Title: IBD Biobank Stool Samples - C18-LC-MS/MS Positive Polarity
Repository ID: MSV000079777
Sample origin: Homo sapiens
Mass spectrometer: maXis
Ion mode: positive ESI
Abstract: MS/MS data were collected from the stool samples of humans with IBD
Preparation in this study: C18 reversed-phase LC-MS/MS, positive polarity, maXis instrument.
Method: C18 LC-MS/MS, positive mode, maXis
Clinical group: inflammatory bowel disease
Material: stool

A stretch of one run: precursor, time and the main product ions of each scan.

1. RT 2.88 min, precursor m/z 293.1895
strong (>30%): 120.0820
medium (5-30%): 103.0548 115.9591 121.0850 146.1193 189.0558
weak (<5%): 46.9373 63.9370 91.0529 93.0695 104.0552 105.0729 110.0713 115.0567 116.8425 118.9924 133.9728 135.1165 137.0480 142.0826 144.0887 169.0334 177.0604 208.0840 209.0399 232.1394 234.1812 242.1422

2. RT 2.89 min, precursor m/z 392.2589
strong (>30%): 120.0822 233.1669
medium (5-30%): 103.0550 121.0853 144.1035 146.1202 166.0872 176.1091 187.1453 199.1831 221.1303 245.1882
weak (<5%): 131.0562 132.1042 136.0775 159.0888 160.0815 177.1120 180.1049 197.1317 200.1843 202.0883 227.1852 229.1530 247.1640 249.1224 261.1615 377.1168

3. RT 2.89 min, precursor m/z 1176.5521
strong (>30%): 462.1443 633.2194 731.2211 748.2455 749.2535 816.3187 844.3086 845.3035 861.3268 914.3599 915.3500 932.3652 933.3694 1045.4524 1046.4547 1176.5516
medium (5-30%): 303.1749 434.1589 519.1725 702.2360 730.2251 732.2277 817.3182 846.3036 904.3715 916.3515 917.3382 934.3723

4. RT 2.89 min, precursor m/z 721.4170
strong (>30%): 120.0824 133.0876 159.0936 166.0882 177.1137 180.1031 185.0941 195.1203 201.1259 213.1275 221.1391 226.1197 227.1792 229.1561 232.1356 252.1432 261.1295 263.1422 283.1801 303.1830 316.1512 327.2063 331.1732 437.2402 438.2415 481.2688 525.2935 718.8965

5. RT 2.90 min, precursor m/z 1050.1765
strong (>30%): 157.1351 185.1297 202.0843 245.1888
medium (5-30%): 110.0727 126.0556 132.1036 136.0775 138.0577 157.0603 174.0886 185.0561 201.1260 204.0883 246.1926 316.2297 331.1287 372.1861 384.2047 390.2106 442.1604 460.1664 556.2282 573.2595 720.3314 819.3889 956.4531 957.4635

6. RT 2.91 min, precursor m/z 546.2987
strong (>30%): 120.0818 159.0936 301.1587
medium (5-30%): 130.0665 132.0816 132.1042 136.0763 144.0818 157.1344 160.0964 177.1107 180.1028 185.1308 186.1360 201.1252 219.1517 247.1462 265.1585 274.1212 284.1064 284.1995 302.1167 302.1594 305.1534 318.1854 393.2124 481.2640 525.2933

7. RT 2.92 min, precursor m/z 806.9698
strong (>30%): 133.0871 136.0768 177.1156 187.1089 187.1479 203.1041 227.1750 229.1559 274.1400 393.2159 416.2580 458.1980 474.3642 559.2451 784.3109
medium (5-30%): 120.0815 130.0684 166.0887 215.1422 259.0994 263.1400 277.1544 300.1608 481.2665 525.2952 530.2838 602.3512 657.3740

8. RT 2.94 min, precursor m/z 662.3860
strong (>30%): 129.1014 133.0858 143.1143 144.0770 159.0932 166.0886 171.1120 177.1128 180.1016 183.1132 183.1485 200.1384 202.0820 215.1384 228.1336 229.1552 242.1490 285.1564 299.1679 301.1488 325.1512 341.1483 370.2479 398.2375 399.2373
medium (5-30%): 211.1425 341.2177 345.1420

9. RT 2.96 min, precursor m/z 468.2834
strong (>30%): 110.0659 156.0689 422.2797 468.2828
medium (5-30%): 180.0931 344.1548 423.2833
weak (<5%): 93.0397 95.0549 109.0968 111.0679 112.0796 121.0939 124.0710 125.0901 133.0797 139.0430 155.0994 157.0720 177.1027 199.1692 277.2005 295.2150 345.1568 404.2702 424.2934 430.0461 450.2745

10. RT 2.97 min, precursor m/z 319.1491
strong (>30%): 148.0681 166.0778 194.0717
medium (5-30%): 106.0585 124.0695 132.0749 134.0532 135.0589 136.0682 149.0736 167.0814 176.0619 177.0665 195.0754 258.0991
weak (<5%): 107.0669 120.0739 188.0596 190.0762 214.0753 227.1067 228.0900 229.1194 230.1040 256.0862 259.1293 273.1438 301.1400

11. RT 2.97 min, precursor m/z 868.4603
strong (>30%): 868.4597
weak (<5%): 126.0467 133.0777 136.0678 166.0791 213.0791 227.1608 229.1405 264.1326 274.1064 279.1551 303.1555 311.1280 318.1616 352.1476 383.1372 412.1342 412.1803 415.1793 418.1981 432.1919 437.2091 525.1976 529.2543 532.2153 539.2179 550.2081 866.4528

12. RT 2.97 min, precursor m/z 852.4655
strong (>30%): 852.4669
weak (<5%): 850.4461

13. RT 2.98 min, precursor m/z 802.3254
strong (>30%): 256.1242 284.1169 412.1653 529.2346
medium (5-30%): 125.0607 159.0789 228.1160 229.1008 246.1246 274.0969 285.1200 301.1412 315.1198 371.1412 413.1671 432.1895 530.2367 802.3228
weak (<5%): 187.0718 257.1270 275.0989 384.1719 398.1397 415.1624 512.2086 531.2385 557.2053 685.2534

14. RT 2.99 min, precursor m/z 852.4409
strong (>30%): 852.4409
weak (<5%): 284.1188 583.1464 850.4193

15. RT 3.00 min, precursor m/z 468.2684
strong (>30%): 110.0618 156.0645 422.2675 468.2685
medium (5-30%): 107.0385 107.0781 120.0715 123.1056 124.0674 155.0945 159.0789 179.1382 180.0879 181.0890 199.1670 221.1094 229.1318 295.2007 322.1229 341.1209 342.1270 404.2558 423.2662 424.2766 435.1172 453.1339
weak (<5%): 151.0956 448.0321

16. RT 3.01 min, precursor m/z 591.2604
strong (>30%): 343.1336 344.1354
medium (5-30%): 466.1878 467.1944 591.2611
weak (<5%): 345.1372 468.1982

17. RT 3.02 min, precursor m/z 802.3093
strong (>30%): 246.1195 256.1182 284.1115 412.1570 529.2246 530.2271
medium (5-30%): 125.0585 159.0744 228.1116 229.0956 274.0912 285.1134 301.1367 315.1150 371.1336 413.1567 432.1814 512.2007 531.2271 802.3069
weak (<5%): 183.0948 187.0681 257.1210 275.0938 415.1530 430.1633 557.1942 685.2425

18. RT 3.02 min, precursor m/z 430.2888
strong (>30%): 130.0524 159.0760 180.0827 428.2744 430.2888
medium (5-30%): 120.0693 128.0607 131.0564 132.0665 147.1170 151.0960 152.0456 166.0684 168.0638 170.0450 171.0937 172.1022 187.0721 226.0073 233.0471 237.0977 240.0828 253.1278 285.1182 309.1173 328.0404 372.0268 410.2611

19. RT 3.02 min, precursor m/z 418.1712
strong (>30%): 294.1072
medium (5-30%): 130.0520 235.0994 249.1160 295.1105 299.1079 416.2763
weak (<5%): 98.0871 120.0687 124.0625 131.0603 133.0776 152.0408 159.0730 161.1142 162.0755 166.0700 177.0968 180.0812 196.1102 234.0546 253.1152 279.0754 285.0571 301.1254 375.1694 383.0630 418.1757

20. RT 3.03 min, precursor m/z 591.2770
strong (>30%): 343.1429 344.1438
medium (5-30%): 345.1455 466.1988 467.2052 591.2745
weak (<5%): 164.0585 343.7474 468.2101

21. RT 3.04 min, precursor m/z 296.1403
strong (>30%): 110.0516 124.0658 125.0736 136.0647 164.0590 211.1063 269.1062 283.1214 285.1376
medium (5-30%): 96.0729 106.0569 126.0785 134.0858 179.0796 180.0880 210.1005 212.1129 223.1045 224.1134 225.1209 226.1286 239.0966 239.1378 271.1230 272.1246 282.1162 284.1283 286.1400

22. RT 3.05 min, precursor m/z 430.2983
strong (>30%): 430.2973
medium (5-30%): 120.0698 128.0624 139.0422 169.0342 262.0981
weak (<5%): 88.0805 111.0679 130.0538 133.0754 144.0793 147.1027 159.0788 161.1187 171.0467 174.1189 187.1308 191.0484 202.0723 227.1674 235.0477 239.1059 257.2009 270.0609 276.0484 293.1898 309.1278 359.1257

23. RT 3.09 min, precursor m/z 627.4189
strong (>30%): 229.1665 272.1902 300.1856
medium (5-30%): 133.0930 144.0863 159.0999 177.1217 184.1217 187.0966 200.1555 230.1700 255.1625 273.1915 301.1899 328.2399 399.2595
weak (<5%): 102.0727 124.0840 130.0722 166.0973 169.1424 197.1387 227.1664 231.1721 283.1597 284.1594 329.2443 400.2575

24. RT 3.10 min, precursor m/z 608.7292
strong (>30%): 102.0730 124.0860 133.0921 173.1362 177.1215
medium (5-30%): 111.0792 130.0909 137.0685 144.0879 146.0988 157.1374 159.0985 166.0984 180.1099 182.0914 196.0925 221.1560 228.1447 243.1399 303.1339 303.1912 309.0911 317.1300 332.1791 430.2772 430.3527 464.2388 606.3683

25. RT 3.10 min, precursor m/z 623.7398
strong (>30%): 622.0618
medium (5-30%): 229.1666 272.1894 300.1854 478.0123 540.0335 558.0430
weak (<5%): 102.0737 120.0855 133.0922 146.1008 159.0983 177.1205 255.1663 269.9501 290.9442 329.9753 331.9738 373.1935 393.9903 399.2603 413.9984 415.9959 456.0104 458.0041 476.0200 479.0157 541.0341

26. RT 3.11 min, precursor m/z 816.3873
strong (>30%): 256.1391 260.1553 284.1340 412.1895 543.2824
medium (5-30%): 125.0674 159.0886 187.0832 242.1452 243.1296 246.1185 257.1412 274.1134 275.1181 283.1353 285.1359 301.1593 315.1406 371.1639 413.1916 446.2319 526.2551 544.2861 545.2878 557.2410 685.2917 816.3873
weak (<5%): 529.2449

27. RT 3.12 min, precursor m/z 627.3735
strong (>30%): 229.1497 272.1695 300.1647
medium (5-30%): 124.0773 131.0673 133.0820 144.0744 155.0945 160.0428 169.1295 170.0575 177.1087 184.1076 188.0989 200.1413 210.1095 227.1481 230.1546 255.1476 273.1714 283.1445 284.1885 301.1690 303.1617 328.2174 354.2044 399.2289
weak (<5%): 130.0636

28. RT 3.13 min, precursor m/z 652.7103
strong (>30%): 102.0673 133.0832 146.0878 177.1074
medium (5-30%): 124.0763 136.0714 144.0722 155.0945 166.0874 168.0612 175.0768 213.0820 213.1149 221.1268 249.1190 262.1320 301.1449 311.0973 358.1369 413.2169 414.3309 429.2535 492.2279 528.1312 537.2791 649.3610 650.3432 650.3790

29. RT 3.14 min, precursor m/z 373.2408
strong (>30%): 133.0890 145.0880 147.1031 159.1019 161.1183 211.1288 213.1444 247.1459 337.2223 355.2311
medium (5-30%): 105.0605 107.0760 119.0748 131.0730 135.1047 157.0872 171.1013 173.1171 175.1308 185.1162 187.1314 199.1299 201.1453 207.1194 227.1590 229.1385 319.2115 356.2329

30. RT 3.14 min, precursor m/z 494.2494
strong (>30%): 396.2905 414.2992 415.3031
medium (5-30%): 397.2925 416.3062 494.2489
weak (<5%): 98.0893 180.0886 398.2969

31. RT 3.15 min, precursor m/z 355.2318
strong (>30%): 133.0885 147.1037 159.1008 213.1431 355.2308
medium (5-30%): 105.0590 107.0760 117.0587 119.0749 135.1051 143.0724 145.0886 148.1110 149.0828 157.0858 161.0454 161.1172 171.1019 185.1152 189.0378 189.1443 199.1304 201.1443 207.1174 227.1580 241.1757 319.2149 337.2218

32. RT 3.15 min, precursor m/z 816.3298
strong (>30%): 355.2318 373.2405
medium (5-30%): 247.1475 284.1139 337.2228 356.2346 374.2427 391.2475 412.1603 543.2441
weak (<5%): 199.1299 207.1190 211.1294 213.1430 242.1292 243.1143 245.1323 256.1224 260.1375 261.1609 274.0935 319.2134 338.2265 353.2142 371.2264 375.2467 389.2325 544.2450

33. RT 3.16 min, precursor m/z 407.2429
strong (>30%): 130.0540 133.0892 145.0872 159.0773 159.1025 161.1178 183.0979 199.1291 213.1437 231.1539 307.2144 325.2233 335.2080 343.2322 353.2145 371.2260
medium (5-30%): 119.0739 120.0704 132.0710 135.1042 143.0730 147.1038 157.0867 171.1021 185.1156 187.0686 227.1224 354.2202

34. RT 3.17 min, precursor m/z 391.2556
strong (>30%): 173.1191 337.2274 355.2364
medium (5-30%): 105.0619 107.0776 119.0759 131.0755 133.0916 145.0902 147.1059 157.0905 159.1045 161.1194 169.0904 171.1035 185.1192 199.1356 207.1229 213.1487 225.1464 227.1271 229.1430 241.1785 247.1512 261.1660 319.2191 338.2322 356.2410

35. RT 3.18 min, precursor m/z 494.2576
strong (>30%): 396.2974 414.3052 415.3091
medium (5-30%): 395.2894 397.3007 416.3214 417.3272 494.2580
weak (<5%): 120.0694 125.0707 130.0362 133.0740 175.0597 195.1000 209.1116 213.1492 311.0846 331.1460 337.1812 337.2246 355.2391 369.0904 380.1546 394.2839 398.3083 412.2911 443.2039 492.2401

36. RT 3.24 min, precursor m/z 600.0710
strong (>30%): 102.0604 124.0721 133.0776 155.0881 177.1003
medium (5-30%): 111.0666 131.0618 144.0689 146.0840 147.0242 166.0815 168.0955 174.0629 175.0770 188.0913 210.1037 217.1208 221.1221 243.1575 246.1277 300.1251 357.1578 375.1780 465.2187 476.1305 481.2297 595.2955 598.3065

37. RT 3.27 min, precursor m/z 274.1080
strong (>30%): 115.0391 189.0297
medium (5-30%): 105.0558 123.0275 133.0473 143.0301 147.0244 151.0782 152.0867 161.0383 171.0213 190.0332 257.0570 274.1074
weak (<5%): 112.0605 116.0415 119.0332 124.0319 134.0502 134.0772 144.0336 148.0270 150.0704 162.0415 172.0237 191.0347 201.0750 229.0659

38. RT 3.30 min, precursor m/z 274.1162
strong (>30%): 115.0422 161.0431 189.0354
medium (5-30%): 105.0585 116.0450 123.0314 133.0515 143.0340 147.0288 151.0831 152.0915 171.0265 190.0386 257.0660 274.1147
weak (<5%): 112.0629 119.0379 124.0338 134.0534 144.0380 148.0308 150.0741 162.0464 172.0292 191.0400 203.0863 229.0736 255.0491

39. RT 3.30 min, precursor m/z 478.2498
strong (>30%): 380.2924 398.3002
medium (5-30%): 381.2954 382.3005 399.3033 478.2494
weak (<5%): 238.0978 268.1060 400.3102

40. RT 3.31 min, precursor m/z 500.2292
strong (>30%): 380.2916 500.2299
medium (5-30%): 120.0692 152.0438 159.1008 161.1140 189.0246 201.1460 205.1092 219.0770 227.1559 295.1080 381.2945 464.2261 465.2420 498.2531
weak (<5%): 146.0744 166.0683 172.0988 180.0842 185.1173 211.0922 211.1236 227.0235 241.0920 399.3029 417.1557 417.3118

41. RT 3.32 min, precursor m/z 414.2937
strong (>30%): 414.2941
medium (5-30%): 112.0654 120.0675 130.0345 134.0887 136.9208 138.0173 140.0887 146.0864 147.0200 149.1218 159.0746 159.1006 161.1131 166.0325 185.0728 213.1205 220.1492 225.1168 249.0938 282.0706 291.1219 315.1055 341.0839 377.0374 379.9841 387.1936 412.2732

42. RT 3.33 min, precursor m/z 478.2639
strong (>30%): 380.3035 381.3073 398.3127 478.2630
medium (5-30%): 382.3166 399.3167
weak (<5%): 137.0518 146.0812 152.0434 159.0798 175.0688 177.0977 196.0697 251.0692 283.1884 298.8561 317.0910 339.1108 359.2171 383.3173 400.3206 401.3286

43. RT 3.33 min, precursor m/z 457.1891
strong (>30%): 95.0412 143.0751 145.0546 169.0873 171.1021 183.1027 185.1187 227.1620 228.1680 295.1120 351.1700
medium (5-30%): 129.0617 131.0773 133.0896 157.0890 161.1183 185.0854 197.0785 207.1027 209.1161 211.1349 223.0947 257.1309 261.1109 301.1299 307.1812 321.1588 421.1716

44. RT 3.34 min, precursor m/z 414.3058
strong (>30%): 414.3044
medium (5-30%): 90.8690 109.1203 111.0724 122.0912 125.0298 126.0573 131.0672 150.0880 154.0697 157.0903 161.1217 176.1305 185.1185 199.1391 208.0951 219.1601 237.1557 259.0856 273.2010 278.1005 301.1361 339.7443 354.1493 359.2321 394.2797 395.2834 412.2915

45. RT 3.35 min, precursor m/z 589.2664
strong (>30%): 464.1898 465.1953 589.2662
medium (5-30%): 102.0622 124.0736 133.0772 144.0685 177.1015 299.1219 301.1390 333.1631 346.1695 348.1857 349.1874 392.1725 393.1783 405.1811 406.1874 421.2104 422.2120 447.1879 462.1750 463.1776 466.2017 467.2061
weak (<5%): 146.0854 343.1428 407.1881

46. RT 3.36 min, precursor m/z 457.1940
strong (>30%): 227.1666 355.2408 356.2455 409.1581 427.1664
medium (5-30%): 110.0658 131.0786 159.1081 169.0908 171.1049 183.1054 184.1133 189.0409 209.1190 221.1187 223.1005 249.1167 251.1229 257.1337 275.1220 285.0984 319.2286 351.1736 363.1521 363.1596 428.1650 429.2021 445.1747

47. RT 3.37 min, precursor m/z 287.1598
strong (>30%): 145.0912 177.0737 196.0755 197.0916 199.0550 203.0911 206.1016 224.1099 233.1163 251.0788 283.1057
medium (5-30%): 91.0499 97.9600 115.0487 147.1090 152.0566 157.0578 169.0547 170.0666 171.0292 176.0665 207.1053 215.1071 236.1221 239.0836 242.1234 267.1039 271.1064

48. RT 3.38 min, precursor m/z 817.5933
strong (>30%): 355.2689 373.2790
medium (5-30%): 337.2571 356.2715 374.2818
weak (<5%): 207.1399 213.1661 241.1978 245.1567 247.1706 319.2456 338.2605 357.2738 375.2826 391.2892 392.2921

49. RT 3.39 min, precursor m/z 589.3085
strong (>30%): 464.2229 465.2286 466.2340
medium (5-30%): 333.1859 346.1940 348.2104 349.2144 392.2007 405.2094 406.2168 407.2185 421.2403 422.2438 447.2211 467.2384 589.3093
weak (<5%): 124.0819 133.0869 177.1152 299.1436 301.1574 332.1782 343.1691 347.1963 393.2041 404.1978 450.2050 571.2918

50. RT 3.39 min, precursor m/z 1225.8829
strong (>30%): 355.2676 373.2784
medium (5-30%): 356.2697 374.2812 391.2884 392.2928 817.5903
weak (<5%): 241.1975 337.2564 357.2731 375.2841 781.5663 799.5807 800.5847 801.5850 818.5941 819.5922

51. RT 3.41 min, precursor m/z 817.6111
strong (>30%): 355.2764 373.2872
medium (5-30%): 337.2643 356.2794 374.2898
weak (<5%): 213.1707 241.2034 245.1626 247.1770 259.1772 319.2526 338.2676 357.2813 375.2938 391.2965
